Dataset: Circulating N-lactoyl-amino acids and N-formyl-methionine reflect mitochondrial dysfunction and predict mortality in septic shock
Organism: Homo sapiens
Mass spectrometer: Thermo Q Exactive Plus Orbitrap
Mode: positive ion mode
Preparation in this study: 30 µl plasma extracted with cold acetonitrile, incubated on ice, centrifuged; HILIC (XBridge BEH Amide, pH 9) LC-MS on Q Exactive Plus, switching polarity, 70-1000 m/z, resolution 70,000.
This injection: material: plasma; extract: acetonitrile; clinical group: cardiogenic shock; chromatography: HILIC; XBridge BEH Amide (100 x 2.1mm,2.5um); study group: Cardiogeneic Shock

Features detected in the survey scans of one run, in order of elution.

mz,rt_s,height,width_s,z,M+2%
188.128,295,1.9e5,6,-,-
167.048,295,1.6e5,7,-,-
153.066,295,1.6e5,5,-,-
567.010,295,1.4e5,6,-,-
127.021,295,1.3e5,6,-,-
218.092,295,1.1e5,9,-,-
479.115,295,1.0e5,5,-,-
176.092,295,9.5e4,5,-,-
328.067,295,7.6e4,5,-,-
286.107,295,7.2e4,5,-,-
188.092,295,7.1e4,9,-,-
245.096,295,6.7e4,5,-,-
146.092,295,5.7e4,7,-,-
300.174,296,7.5e5,7,-,-
381.105,296,3.6e5,6,-,-
332.110,296,3.2e5,6,-,-
295.000,296,2.5e5,7,-,-
162.050,296,2.5e5,11,-,-
441.996,296,2.3e5,7,-,-
475.063,296,2.1e5,7,-,-
350.049,296,2.0e5,9,-,-
145.133,296,1.8e5,6,-,-
460.238,296,1.8e5,6,-,-
397.079,296,1.6e5,5,-,-
244.111,296,1.5e5,8,-,-
463.979,296,1.5e5,7,-,-
338.130,296,1.5e5,7,-,-
199.001,296,1.5e5,12,-,-
657.292,296,1.4e5,7,-,-
553.188,296,1.3e5,9,-,-
198.073,296,1.3e5,5,-,-
163.978,296,1.2e5,6,-,-
256.300,296,1.1e5,60,-,-
279.084,296,9.1e4,8,-,-
171.981,296,8.5e4,8,-,-
610.974,296,8.5e4,6,-,-
143.048,296,8.4e4,5,-,-
497.045,296,7.1e4,6,-,-
327.045,296,6.2e4,7,-,-
474.160,296,6.2e4,6,-,-
185.960,298,3.0e5,9,-,-
316.982,298,2.8e5,9,-,-
548.233,298,2.8e5,5,-,-
416.212,298,2.0e5,6,-,-
408.007,298,1.2e5,8,-,-
321.153,298,9.8e4,7,-,-
195.088,298,7.3e4,28,-,-
126.091,298,6.8e4,5,-,-
205.121,299,9.1e5,7,-,-
70.065,299,8.1e5,7,-,-
410.257,299,6.3e5,5,-,-
321.201,299,2.8e5,7,-,-
104.992,299,2.5e5,8,-,-
113.034,299,6.1e4,6,-,-
613.267,300,7.0e5,7,1,-
206.135,300,3.2e5,8,-,-
100.112,300,3.1e5,9,-,-
208.139,300,2.3e5,5,-,-
277.158,300,2.2e5,7,-,-
205.116,300,2.0e5,6,-,-
421.167,300,1.2e5,7,-,-
259.078,300,9.4e4,8,-,-
147.120,300,9.2e4,5,-,-
479.280,300,8.8e4,9,-,-
95.024,300,6.8e4,11,-,-
246.094,301,1.0e6,5,-,-
160.034,301,9.6e5,4,-,-
167.031,301,6.9e5,6,-,-
116.064,301,6.4e5,9,-,-
230.152,301,5.7e5,7,-,-
160.037,301,5.6e5,5,-,-
252.115,301,3.5e5,6,-,-
188.176,301,2.5e5,10,-,-
156.042,301,2.2e5,7,-,-
242.078,301,1.9e5,6,-,-
168.063,301,1.8e5,8,-,-
184.058,301,1.6e5,6,-,-
127.086,301,8.0e4,42,-,-
204.030,302,8.5e5,5,-,-
95.060,302,7.3e5,7,-,-
195.074,302,4.4e5,6,-,-
307.064,302,4.3e5,6,-,-
569.241,302,3.7e5,6,-,-
408.073,302,3.5e5,7,-,-
228.086,302,2.3e5,6,-,-
230.133,302,1.6e5,10,-,-
153.040,302,1.6e5,7,-,-
430.161,302,1.5e5,14,-,-
289.071,302,1.0e5,7,-,-
255.095,303,1.0e6,5,-,-
212.103,303,8.5e5,5,-,-
175.108,303,7.3e5,7,-,-
134.091,303,5.8e5,5,-,-
227.063,303,5.4e5,5,-,-
288.084,303,5.4e5,6,-,-
224.113,303,4.5e5,7,-,-
219.047,303,3.2e5,8,-,-
433.236,303,3.1e5,7,-,-
300.087,303,2.6e5,3,-,-
359.124,303,2.5e5,12,-,-
